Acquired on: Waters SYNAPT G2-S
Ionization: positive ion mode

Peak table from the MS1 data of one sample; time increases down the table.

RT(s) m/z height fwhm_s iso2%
499 687.203 7.6e2 32 -
499 203.055 5.8e2 5 -
499 328.186 5.7e2 9 -
500 252.054 1.2e3 9 -
500 309.145 6.6e2 7 -
500 488.083 6.0e2 14 -
502 311.124 2.5e3 5 -
502 166.086 1.3e3 8 -
502 439.141 1.1e3 6 -
502 255.106 9.1e2 7 -
502 455.123 7.9e2 12 -
502 455.115 7.4e2 18 -
502 487.158 6.6e2 31 -
502 401.120 6.5e2 43 -
502 321.082 5.1e2 14 -
503 384.151 2.3e3 6 -
503 114.066 1.3e3 14 -
503 237.135 1.3e3 5 -
503 475.107 1.2e3 13 -
503 324.128 7.3e2 13 -
503 268.300 7.2e2 78 -
503 230.120 6.0e2 8 -
503 122.071 5.9e2 5 -
503 280.139 5.5e2 16 -
503 466.219 4.8e2 6 -
504 410.167 1.7e3 16 -
504 376.197 1.7e3 6 -
504 455.130 1.3e3 12 -
504 307.157 1.1e3 7 -
504 299.111 1.0e3 14 -
504 267.110 9.5e2 6 -
504 244.141 6.8e2 9 -
504 379.084 5.4e2 16 -
504 319.150 5.3e2 7 -
505 347.072 2.2e3 6 -
505 325.113 1.4e3 12 -
505 329.062 1.3e3 7 -
505 310.176 1.1e3 46 -
505 134.045 1.0e3 7 -
505 342.116 1.0e3 8 -
505 397.053 9.5e2 6 -
505 299.109 7.7e2 23 -
505 285.071 6.6e2 14 -
506 145.050 1.8e3 10 -
506 527.157 1.8e3 10 -
506 543.131 1.6e3 10 -
506 240.087 1.3e3 5 -
506 323.160 1.3e3 6 -
506 140.035 1.1e3 6 -
506 127.039 1.1e3 9 -
506 122.025 8.6e2 4 -
506 343.062 7.9e2 6 -
506 158.056 6.7e2 8 -
506 584.271 5.8e2 7 -
506 295.127 5.3e2 10 -
506 131.045 4.8e2 10 -
507 355.074 2.0e3 5 -
507 430.170 1.7e3 6 -
507 761.220 1.1e3 35 -
507 284.331 1.0e3 50 -
507 368.180 9.8e2 5 -
507 256.093 8.5e2 5 -
507 227.102 8.3e2 27 -
507 258.145 7.8e2 8 -
507 163.060 7.4e2 19 -
507 154.086 6.1e2 19 -
507 288.076 5.9e2 5 -
507 386.069 5.2e2 9 -
508 450.128 1.9e3 7 -
508 432.117 1.8e3 15 -
508 195.113 1.4e3 7 -
508 472.108 7.4e2 13 -
508 272.113 7.2e2 12 -
508 100.040 6.8e2 6 -
508 281.111 6.0e2 5 -
508 416.177 5.2e2 11 -
508 836.242 5.1e2 17 -
509 178.951 2.6e3 8 -
509 426.223 5.9e2 6 -
510 304.153 1.7e3 9 -
510 491.081 1.2e3 13 -
510 227.091 5.1e2 11 -
510 292.137 4.9e2 9 -
511 315.130 1.5e3 4 -
511 232.141 9.1e2 10 -
511 813.375 6.0e2 4 -
511 233.114 5.7e2 25 -
511 552.179 5.4e2 10 -
511 584.266 5.1e2 20 -
512 144.066 2.1e3 6 -
512 376.124 1.9e3 5 -
512 330.082 1.4e3 4 -
512 330.119 1.3e3 7 -
512 162.076 1.2e3 5 -
512 245.150 1.2e3 16 -
512 154.050 1.1e3 4 -
512 320.171 9.5e2 5 -
512 835.240 8.9e2 24 -
512 136.040 7.4e2 5 -
512 246.117 6.5e2 5 -
512 310.140 6.4e2 10 -
512 625.294 5.7e2 18 -
513 655.275 1.9e3 5 -
513 397.053 1.5e3 6 -
513 137.060 1.3e3 13 -
513 381.079 1.2e3 4 -
513 227.139 8.2e2 15 -
513 170.081 7.6e2 31 -
513 313.115 7.5e2 9 -
513 300.049 7.1e2 5 -
514 370.134 1.4e3 4 -
514 263.160 7.9e2 16 -
514 184.109 7.8e2 9 -
514 379.114 5.4e2 5 -
514 388.393 5.2e2 32 -
514 239.139 5.1e2 14 -
515 329.047 2.0e3 6 -
515 232.118 1.1e3 8 -
515 623.124 1.0e3 4 -
515 136.062 1.0e3 18 -
515 205.053 9.9e2 7 -
515 749.282 9.8e2 6 -
515 362.369 9.6e2 79 -
515 187.144 9.0e2 9 -
515 204.087 8.8e2 16 -
515 222.079 7.4e2 8 -
515 112.076 6.9e2 7 -
516 457.111 9.2e2 5 -
516 761.224 8.0e2 12 -
516 346.114 7.3e2 4 -
516 219.097 6.7e2 7 -
516 256.118 5.1e2 20 -
518 315.130 2.3e3 5 -
518 141.019 2.1e3 6 -
518 453.234 1.9e3 5 -
518 329.145 1.5e3 5 -
518 352.161 1.3e3 8 -
518 280.098 9.0e2 10 -
518 353.071 8.3e2 6 -
518 306.112 7.1e2 10 -
518 129.018 6.6e2 6 -
518 199.021 6.1e2 12 -
518 353.157 5.3e2 7 -
518 546.218 5.2e2 12 -
519 252.073 2.6e3 7 -
519 227.065 9.1e2 6 -
519 255.102 7.3e2 12 -
519 443.129 7.0e2 8 -
519 291.130 6.7e2 5 -
519 187.071 5.2e2 18 -
519 418.134 5.0e2 11 -
520 279.155 1.5e3 22 -
520 368.183 7.9e2 16 -
520 459.162 6.7e2 6 -
520 302.135 4.9e2 21 -
520 284.088 4.9e2 9 -
521 130.050 1.5e3 6 -
521 356.134 1.4e3 5 -
521 336.007 8.5e2 4 -
521 320.034 7.8e2 13 -
521 235.021 7.3e2 8 -
521 279.134 7.1e2 16 -
521 336.164 5.7e2 10 -
521 243.134 4.9e2 15 -
522 226.071 2.0e3 5 -
522 215.139 9.4e2 7 -
522 246.098 9.3e2 6 -
522 177.033 8.3e2 4 -
522 259.165 4.8e2 9 -
524 242.102 8.0e2 17 -
524 687.202 7.9e2 24 -
524 338.086 6.7e2 13 -
524 128.071 6.1e2 16 -
524 262.091 5.7e2 17 -
524 344.147 5.5e2 7 -
524 182.092 5.1e2 15 -
525 338.144 2.2e3 18 -
525 280.101 1.9e3 5 -
525 342.119 1.7e3 20 -
525 527.197 1.7e3 6 -
525 243.098 1.0e3 28 -
525 237.160 9.9e2 12 -
525 368.179 8.9e2 7 -
525 292.103 8.4e2 19 -
525 396.212 6.8e2 7 -
525 284.160 6.6e2 11 -
526 274.103 2.0e3 15 21
526 319.151 1.9e3 7 -
526 228.098 1.3e3 13 -
526 298.103 1.2e3 19 -
526 156.066 1.1e3 37 -
526 258.109 7.3e2 6 -
526 365.155 6.2e2 9 -
526 384.093 5.8e2 9 -
526 810.378 5.8e2 17 -
526 339.154 5.5e2 14 -
526 192.069 5.4e2 15 -
526 106.050 5.3e2 13 -
526 310.137 5.1e2 16 -
527 319.148 2.2e3 8 -
527 295.149 1.5e3 4 -
527 365.106 9.5e2 7 -
527 379.182 5.7e2 12 -
527 553.259 5.6e2 11 -
527 241.082 4.9e2 8 -
528 130.086 1.3e3 30 -
528 138.055 8.2e2 34 -
528 253.155 5.9e2 36 -
528 296.158 5.9e2 6 -
528 313.137 5.9e2 5 -
528 353.163 5.3e2 6 -
528 533.219 5.0e2 4 -
528 638.300 4.8e2 14 -
529 375.222 5.8e2 12 -
529 528.199 5.1e2 10 -
530 231.097 2.3e3 5 -
530 254.150 1.5e3 13 -
530 259.129 9.0e2 12 -
530 284.083 8.2e2 7 -
530 275.135 7.4e2 14 -
530 273.144 6.3e2 13 -
530 739.259 6.0e2 6 -
530 372.151 5.7e2 5 -
530 224.060 5.5e2 7 -
530 260.077 5.0e2 8 -
531 295.150 2.4e3 9 -
531 217.082 1.7e3 6 -
531 514.081 1.7e3 7 -
531 144.066 1.2e3 6 -
531 235.092 1.1e3 6 -
531 262.103 9.7e2 8 -
531 289.151 9.5e2 12 -
531 543.239 8.4e2 16 -
531 244.093 6.7e2 7 -
531 228.171 5.8e2 10 -
531 288.166 5.2e2 25 -
532 342.141 1.2e3 8 -
532 253.094 7.6e2 15 -
532 289.092 6.8e2 17 -
532 259.141 6.4e2 15 -
532 173.056 6.0e2 15 -
532 322.148 5.0e2 12 -
534 487.164 2.1e3 19 -
534 151.983 1.8e3 7 -
534 254.077 1.5e3 8 -
534 253.092 1.5e3 14 -
534 156.077 1.0e3 7 -
534 504.191 9.8e2 16 -
534 610.282 9.7e2 14 -
534 745.200 9.5e2 8 -
534 213.048 9.1e2 13 -
534 195.026 6.5e2 10 -
534 122.027 5.3e2 19 -
535 343.123 2.5e3 17 -
535 133.097 2.3e3 10 -
535 158.093 1.6e3 9 -
535 115.087 1.6e3 10 -
535 127.039 1.2e3 12 -
535 480.133 6.6e2 7 -
536 505.175 1.1e3 14 -
536 278.123 1.1e3 9 -
536 256.093 8.7e2 4 -
536 568.149 7.5e2 7 -
536 348.070 7.5e2 6 -
536 796.280 4.8e2 6 -
537 260.088 1.6e3 5 -
537 225.087 7.7e2 11 -
537 347.155 6.6e2 6 -
537 260.075 5.3e2 9 -
537 354.139 4.9e2 23 -
538 114.066 1.3e3 6 -
538 321.081 9.9e2 10 -
538 677.189 9.2e2 4 -
538 278.087 8.8e2 14 -
538 421.084 6.8e2 4 -
538 339.092 5.1e2 4 -
539 833.246 1.1e3 11 -
539 228.071 1.1e3 3 -
539 515.142 8.2e2 5 -
539 755.513 5.5e2 6 -
540 364.063 1.2e3 7 -
540 615.099 9.1e2 8 -
540 365.012 7.6e2 8 -
540 345.989 4.8e2 8 -
541 651.497 2.2e3 5 -
541 230.996 1.2e3 7 -
541 460.982 9.5e2 7 -
541 575.977 9.2e2 8 -
541 690.971 7.2e2 9 -
541 593.501 6.8e2 5 -
541 637.197 6.4e2 8 -
541 823.488 6.1e2 6 -
541 660.961 5.7e2 8 -
541 673.596 5.6e2 8 -
541 824.484 5.5e2 4 -
541 765.990 5.4e2 6 -
541 843.917 5.3e2 8 -
541 603.465 4.8e2 4 -
542 522.201 2.5e3 17 -
542 730.093 8.0e2 7 -
542 845.086 7.6e2 8 22
542 250.018 6.8e2 7 -
542 728.926 6.5e2 14 -
542 650.998 6.1e2 7 -
542 709.493 5.0e2 6 -
543 374.129 1.9e3 11 -
543 708.496 5.9e2 6 -
544 672.595 8.7e2 9 -
544 787.591 8.5e2 7 -
544 752.188 7.3e2 9 -
544 613.930 5.2e2 12 -
544 766.992 4.7e2 11 -
545 479.010 5.9e2 10 -
545 523.208 4.8e2 6 -
546 295.150 2.5e3 14 -
546 259.128 8.0e2 6 -
547 120.011 7.7e2 9 -
547 209.059 5.6e2 7 -
549 334.143 6.4e2 7 -
549 262.139 6.4e2 7 -
549 363.165 5.4e2 6 -
550 173.021 1.1e3 10 -
550 810.368 5.6e2 8 -
551 130.050 2.2e3 7 -
551 335.074 1.8e3 6 -
551 192.050 7.6e2 6 -
552 221.077 2.4e3 6 -
552 203.066 2.2e3 7 -
552 106.050 6.2e2 7 -
552 243.058 6.2e2 8 -
552 175.071 5.7e2 15 -
555 328.124 6.2e2 7 -
555 206.045 5.6e2 17 -
555 233.149 4.8e2 7 -
556 279.155 9.0e2 15 -
556 248.087 7.1e2 7 -
556 545.112 6.3e2 4 -
556 230.077 5.8e2 5 -
557 260.088 2.2e3 5 -
557 364.063 2.0e3 9 -
557 421.084 7.4e2 7 -
557 337.171 7.1e2 13 -
557 724.334 5.5e2 12 -
558 279.686 2.5e3 11 -
558 255.134 2.1e3 7 -
558 298.097 2.0e3 10 -
558 332.145 1.3e3 5 -
558 267.134 1.2e3 27 -
558 114.066 8.3e2 4 -
558 408.052 7.1e2 6 -
558 426.063 7.0e2 8 -
558 236.149 6.2e2 24 -
558 265.139 5.8e2 14 -
559 136.062 1.1e3 10 -
559 436.084 8.8e2 4 -
559 227.111 8.5e2 38 -
559 315.083 6.6e2 22 -
559 242.077 5.6e2 14 -
559 110.060 5.6e2 6 -
559 238.156 5.5e2 7 -
559 511.114 5.3e2 4 -
559 358.136 5.0e2 6 -
559 293.169 5.0e2 20 -
561 412.123 2.4e3 4 -
561 426.138 1.3e3 4 -
561 268.299 7.2e2 44 -
561 247.105 6.6e2 6 -
561 320.163 6.0e2 14 -
561 295.095 5.0e2 5 -
561 487.159 4.9e2 5 -
562 287.135 2.1e3 5 -
562 180.102 1.6e3 7 -
562 347.157 1.4e3 9 -
562 112.050 1.3e3 4 -
562 408.160 6.5e2 9 -
562 290.146 5.0e2 15 -
562 773.340 4.7e2 5 -
563 268.165 1.6e3 11 -
563 262.103 8.2e2 4 -
563 263.079 7.7e2 6 -
563 399.163 4.8e2 4 -
564 319.124 9.8e2 6 -
564 275.159 9.0e2 15 -
564 283.128 6.0e2 32 -
564 147.076 5.4e2 5 -
565 248.089 8.4e2 4 -
565 270.067 7.7e2 16 -
565 133.061 5.1e2 5 -
567 280.964 2.0e3 6 -
567 833.239 1.9e3 56 -
567 416.859 1.5e3 5 -
567 158.951 9.0e2 7 -
567 182.987 6.7e2 6 -
567 810.371 6.6e2 25 -
567 189.087 5.6e2 14 -
568 206.044 8.7e2 18 -
568 361.208 7.7e2 6 -
568 836.237 5.3e2 14 -
568 541.169 5.2e2 13 -
568 292.112 4.7e2 6 -
